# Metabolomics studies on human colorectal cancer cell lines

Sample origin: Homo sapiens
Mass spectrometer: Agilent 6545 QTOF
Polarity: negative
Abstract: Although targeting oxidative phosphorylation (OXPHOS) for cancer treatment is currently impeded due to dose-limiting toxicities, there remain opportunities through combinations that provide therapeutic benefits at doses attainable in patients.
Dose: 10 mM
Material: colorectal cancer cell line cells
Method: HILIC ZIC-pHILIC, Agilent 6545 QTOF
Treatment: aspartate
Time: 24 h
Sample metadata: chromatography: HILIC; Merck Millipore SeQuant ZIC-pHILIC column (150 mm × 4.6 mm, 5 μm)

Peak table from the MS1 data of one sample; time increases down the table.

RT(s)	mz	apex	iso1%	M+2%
213	553.231	2.3e3	-	-
213	279.179	6.6e3	-	-
213	178.100	2.6e3	-	-
213	343.247	2.4e3	-	-
213	731.538	2.4e3	-	-
214	323.170	1.1e4	-	-
214	235.169	8.9e3	-	-
214	199.170	3.2e3	-	-
215	235.188	4.7e3	-	-
215	209.086	4.2e3	-	-
215	247.453	3.5e3	-	-
215	118.016	3.3e3	-	-
215	435.083	2.7e3	-	-
215	294.198	4.8e3	-	-
215	61.010	4.2e3	-	-
216	271.138	9.0e3	-	-
216	287.184	2.7e3	-	-
216	642.482	2.4e3	-	-
217	267.160	9.0e3	-	-
217	735.526	6.7e3	-	-
217	220.146	4.2e3	-	-
217	236.105	4.1e3	-	-
217	271.226	4.0e3	-	-
217	267.231	2.4e3	-	-
217	130.993	9.3e3	-	-
217	321.171	4.7e3	-	-
217	875.556	3.7e3	-	-
217	877.672	2.8e3	-	-
217	383.352	2.3e3	-	-
218	244.155	9.4e3	-	-
218	313.177	7.9e3	-	-
218	522.283	3.7e3	-	-
218	809.552	3.1e3	-	-
219	314.202	3.6e3	-	-
219	860.631	3.6e3	-	-
219	258.153	3.1e3	-	-
219	335.215	2.5e3	-	-
219	326.207	4.6e3	-	-
219	281.002	4.6e3	-	-
219	294.137	2.4e3	-	-
220	323.173	7.6e3	-	-
220	597.302	4.9e3	-	-
220	327.179	3.8e3	-	-
220	712.482	3.4e3	-	-
220	335.184	3.0e3	-	-
220	299.190	2.5e3	-	-
220	387.236	2.4e3	-	-
221	353.048	6.2e3	-	-
221	337.201	5.0e3	-	-
221	321.209	4.8e3	-	-
221	535.547	3.6e3	-	-
221	599.316	3.4e3	-	-
221	323.116	3.4e3	-	-
221	89.024	3.1e3	-	-
221	700.555	1.1e4	-	-
221	341.187	5.0e3	-	-
221	183.012	2.9e3	-	-
221	241.162	2.5e3	-	-
221	307.160	2.2e3	-	-
222	291.159	3.8e3	-	-
222	351.180	3.2e3	-	-
222	599.347	2.2e3	-	-
223	269.158	5.5e3	-	-
223	181.005	4.4e3	-	-
223	433.163	3.1e3	-	-
223	180.989	8.8e3	-	-
223	465.326	6.6e3	-	-
223	494.991	4.2e3	-	-
223	315.159	3.4e3	-	-
224	715.505	4.8e3	-	-
224	370.331	4.7e3	-	-
224	444.994	4.1e3	-	-
224	617.471	3.8e3	-	-
224	337.164	2.9e3	-	-
224	230.121	2.7e3	-	-
224	438.258	2.6e3	-	-
224	365.137	2.6e3	-	-
224	229.180	2.5e3	-	-
225	353.070	3.8e3	-	-
225	240.158	2.5e3	-	-
225	697.480	2.3e3	-	-
225	807.986	2.3e3	-	-
225	772.526	7.7e3	-	-
225	772.565	5.2e3	-	-
225	524.296	4.2e3	-	-
225	312.192	3.9e3	-	-
225	882.548	3.2e3	-	-
225	283.152	2.7e3	-	-
225	193.099	2.6e3	-	-
225	217.144	2.6e3	-	-
226	698.502	4.3e3	-	-
226	421.234	4.3e3	-	-
226	245.003	3.5e3	-	-
226	209.154	2.6e3	-	-
226	832.504	2.6e3	-	-
227	841.567	3.8e3	-	-
227	739.538	2.5e3	-	-
227	90.021	2.2e3	-	-
227	794.949	4.1e3	-	-
227	597.329	2.9e3	-	-
228	253.144	5.2e3	-	-
228	856.594	3.0e3	-	-
228	253.162	2.9e3	-	-
228	534.511	2.6e3	-	-
229	270.207	4.5e3	-	-
229	314.197	3.7e3	-	-
229	594.986	3.1e3	-	-
229	739.514	2.9e3	-	-
229	157.123	6.4e3	-	-
229	157.138	3.5e3	-	-
229	944.935	2.5e3	-	-
230	329.190	3.9e3	-	-
230	808.594	3.9e3	-	-
230	250.974	2.4e3	-	-
230	599.346	2.3e3	-	-
231	474.308	6.7e3	-	-
231	256.254	3.1e3	-	-
231	240.162	2.3e3	-	-
232	209.111	8.6e3	-	-
232	582.366	2.7e3	-	-
232	397.224	2.4e3	-	-
232	352.074	2.3e3	-	-
232	241.161	2.2e3	-	-
232	840.534	7.6e3	52	-
232	840.567	6.1e3	-	-
232	694.956	5.2e3	-	-
232	882.523	4.2e3	-	-
232	569.271	2.7e3	-	-
232	337.224	2.6e3	-	-
232	319.189	2.3e3	-	-
233	78.960	2.9e3	-	-
233	421.252	2.6e3	-	-
233	111.001	2.3e3	-	-
233	600.529	2.2e3	-	-
234	616.469	8.9e3	-	-
234	267.179	4.1e3	-	-
234	873.661	7.5e3	-	-
234	807.570	6.2e3	59	-
234	418.098	4.7e3	-	-
234	341.190	3.4e3	-	-
234	331.000	3.2e3	-	-
235	313.178	7.5e3	-	-
235	245.139	4.6e3	-	-
235	202.090	3.1e3	-	-
235	583.343	3.0e3	-	-
235	252.014	2.2e3	-	-
236	231.004	5.9e3	-	-
236	698.506	3.4e3	-	-
236	462.298	2.4e3	-	-
236	99.045	3.6e3	-	-
237	271.140	5.0e3	-	-
237	256.191	5.0e3	-	-
237	584.355	4.8e3	-	-
237	444.994	4.3e3	-	-
237	321.211	3.8e3	-	-
237	833.605	3.5e3	-	-
237	617.500	2.8e3	-	-
237	643.491	2.1e3	-	-
238	312.175	4.6e3	-	-
238	744.952	4.5e3	-	-
238	480.970	2.4e3	-	-
238	700.557	7.6e3	-	-
238	582.340	7.4e3	-	-
238	544.992	3.9e3	-	-
238	286.200	3.8e3	-	-
238	480.333	3.7e3	-	-
239	272.186	9.1e3	-	-
239	272.205	4.5e3	-	-
239	203.128	4.5e3	-	-
239	173.118	4.4e3	-	-
239	772.569	4.3e3	-	-
239	315.139	3.3e3	-	-
239	255.123	3.2e3	-	-
239	557.328	3.1e3	-	-
239	203.145	2.9e3	-	-
239	861.663	2.9e3	-	-
239	173.134	2.2e3	-	-
240	421.251	2.3e3	-	-
240	844.945	4.0e3	-	-
240	599.527	4.0e3	-	-
240	129.056	2.3e3	-	-
241	240.160	3.4e3	-	-
241	345.215	2.3e3	-	-
242	594.961	6.5e3	-	-
242	331.177	3.8e3	-	-
242	644.986	3.1e3	-	-
242	312.192	2.6e3	-	-
242	61.010	2.3e3	-	-
243	345.190	4.5e3	-	-
243	302.196	3.7e3	-	-
243	267.179	3.4e3	-	-
243	183.012	2.3e3	-	-
244	478.293	9.9e3	38	-
244	599.326	2.8e3	-	-
244	299.184	2.2e3	-	-
244	313.172	5.3e3	-	-
244	464.339	2.5e3	-	-
244	877.617	2.2e3	-	-
244	285.168	2.2e3	-	-
245	199.097	5.6e3	-	-
245	66.010	5.5e3	-	-
245	464.313	4.1e3	-	-
245	544.992	3.6e3	-	-
245	594.990	3.1e3	-	-
245	199.114	3.0e3	-	-
245	302.218	2.4e3	-	-
246	560.898	5.2e3	-	-
246	478.317	5.0e3	43	-
246	556.351	3.9e3	-	-
246	247.456	3.9e3	-	-
246	225.148	3.8e3	-	-
246	388.178	2.9e3	-	-
246	481.314	2.5e3	-	-
246	295.002	2.2e3	-	-
246	339.221	5.1e3	-	-
246	492.344	2.6e3	-	-
246	409.236	2.4e3	-	-
247	321.207	2.8e3	-	-
247	225.168	2.4e3	-	-
247	881.550	2.2e3	-	-
248	556.325	9.2e3	-	-
248	808.578	3.0e3	-	-
248	66.020	3.0e3	-	-
248	111.001	2.8e3	-	-
248	380.999	2.6e3	-	-
248	599.319	2.3e3	-	-
248	250.977	2.8e3	-	-
248	500.302	2.3e3	-	-
249	480.334	4.0e3	-	-
249	238.146	2.5e3	-	-
250	436.282	4.3e3	-	-
250	328.229	2.6e3	-	-
250	500.278	4.8e3	34	-
250	437.258	3.4e3	-	-
250	452.277	3.3e3	-	-
250	881.525	2.9e3	-	-
250	359.201	2.6e3	-	-
251	862.587	4.1e3	-	-
251	594.988	2.8e3	-	-
252	738.502	3.7e3	-	-
252	738.533	2.9e3	-	-
252	217.143	2.1e3	-	-
252	167.107	2.3e3	-	-
252	770.599	2.2e3	-	-
253	437.284	3.0e3	-	-
253	450.261	2.5e3	-	-
253	715.508	2.5e3	-	-
253	436.307	2.3e3	-	-
254	288.180	3.3e3	-	-
254	269.160	3.0e3	-	-
254	203.146	2.2e3	-	-
255	480.309	8.0e3	-	-
255	738.512	2.9e3	-	-
255	444.995	4.6e3	-	-
255	201.112	2.6e3	-	-
256	767.569	6.3e3	-	-
256	118.016	3.2e3	-	-
256	873.597	2.3e3	-	-
257	331.176	3.8e3	-	-
257	359.196	3.3e3	-	-
257	239.092	3.2e3	-	-
257	257.160	3.1e3	-	-
257	353.197	3.1e3	-	-
257	339.199	6.1e3	-	-
257	359.170	5.7e3	-	-
257	223.188	3.2e3	-	-
257	187.007	2.4e3	-	-
257	808.597	2.1e3	-	-
258	560.900	4.5e3	-	-
258	267.180	3.4e3	-	-
258	262.144	2.3e3	-	-
259	120.053	6.3e3	-	-
259	239.159	6.1e3	-	-
259	554.309	3.2e3	-	-
259	323.179	2.6e3	-	-
259	295.002	2.4e3	-	-
259	285.168	2.2e3	-	-
259	313.172	4.2e3	-	-
259	544.992	4.0e3	-	-
259	197.082	3.5e3	-	-
259	339.222	3.4e3	-	-
259	430.244	3.2e3	-	-
259	715.542	3.1e3	-	-
259	594.988	3.1e3	-	-
259	582.369	3.0e3	-	-
259	772.570	2.9e3	-	-
259	373.104	2.5e3	-	-
260	834.615	3.6e3	-	-
260	331.001	2.8e3	-	-
260	265.168	2.6e3	-	-
261	171.102	3.6e3	-	-
261	747.547	3.0e3	-	-
261	240.161	2.6e3	-	-
261	341.182	1.0e4	25	-
261	225.089	1.0e4	-	-
261	235.170	8.5e3	20	-
261	225.109	8.3e3	-	-
261	235.189	4.7e3	-	-
261	213.112	3.8e3	-	-
261	229.181	3.8e3	-	-
261	258.189	3.7e3	-	-
262	258.171	6.9e3	-	-
262	301.123	5.8e3	-	-
262	223.170	5.6e3	-	-
262	271.151	3.2e3	-	-
262	138.020	3.0e3	-	-
262	326.031	2.5e3	-	-
262	715.508	2.5e3	-	-
262	240.100	2.4e3	-	-
262	271.189	2.3e3	-	-
263	244.177	3.5e3	-	-
263	389.077	3.3e3	-	-
263	738.513	2.5e3	-	-
263	205.108	3.8e3	-	-
263	360.239	3.5e3	-	-
263	715.549	2.7e3	-	-
263	361.184	2.4e3	-	-
263	113.060	2.4e3	-	-
264	315.180	4.3e3	-	-
264	87.009	3.0e3	-	-
265	255.159	4.4e3	-	-
265	435.106	2.2e3	-	-
265	317.160	7.0e3	-	-
265	311.187	5.4e3	-	-
265	319.157	2.2e3	-	-
266	361.281	2.4e3	-	-
266	240.141	2.3e3	-	-
266	994.935	2.2e3	-	-
267	329.115	2.6e3	-	-
267	227.092	5.9e3	-	-
267	120.053	5.7e3	-	-
267	155.071	4.5e3	-	-
267	394.997	4.4e3	-	-
267	175.113	2.3e3	-	-
267	738.503	2.3e3	-	-
267	419.078	2.1e3	-	-
268	155.087	2.9e3	-	-
268	416.228	2.6e3	-	-
268	329.158	2.3e3	-	-
269	303.165	7.7e3	-	-
269	189.113	5.8e3	-	-
269	213.076	4.4e3	-	-
269	189.131	3.4e3	-	-
269	115.076	3.0e3	-	-
269	1030.350	2.3e3	-	-
270	129.070	5.8e3	-	-
270	197.171	5.0e3	-	-
270	243.123	5.0e3	-	-
270	175.097	4.3e3	-	-
270	247.457	3.2e3	-	-
270	274.166	2.8e3	-	-
270	203.092	2.6e3	-	-
270	351.145	2.4e3	-	-
271	197.154	1.1e4	-	-
271	211.115	6.0e3	-	-
271	236.097	4.9e3	-	-
271	201.076	4.5e3	-	-
271	287.149	4.4e3	-	-
271	526.348	4.0e3	-	-
271	345.155	3.4e3	-	-
271	337.156	3.3e3	-	-
271	217.107	3.1e3	-	-
271	256.158	3.1e3	-	-
271	187.097	2.8e3	-	-
271	229.107	2.7e3	-	-
271	285.133	2.6e3	-	-
271	365.158	2.5e3	-	-
271	258.140	2.2e3	-	-
271	199.060	2.2e3	-	-
271	351.174	2.2e3	-	-
271	230.159	2.2e3	-	-
271	202.109	8.2e3	-	-
271	257.139	6.3e3	-	-
271	301.163	5.7e3	-	-
271	200.129	5.4e3	-	-
271	289.149	5.1e3	-	-
271	512.333	4.2e3	-	-
271	215.092	4.0e3	-	-
271	230.139	3.8e3	-	-
271	202.126	3.8e3	-	-
271	259.118	3.6e3	-	-
271	355.173	3.5e3	-	-
271	157.087	3.0e3	-	-
271	348.181	3.0e3	-	-
271	245.103	2.9e3	-	-
271	183.102	2.8e3	-	-
271	327.178	2.8e3	-	-
271	185.081	2.8e3	-	-
271	171.066	2.7e3	-	-
271	231.122	2.5e3	-	-
271	229.071	2.5e3	-	-
271	351.213	2.4e3	-	-
271	330.191	2.4e3	-	-
271	369.189	2.3e3	-	-
271	315.142	2.3e3	-	-
271	257.102	2.1e3	-	-
272	227.128	8.1e3	-	-
272	694.341	7.4e3	47	-
272	495.209	6.2e3	-	-
272	227.148	4.1e3	-	-
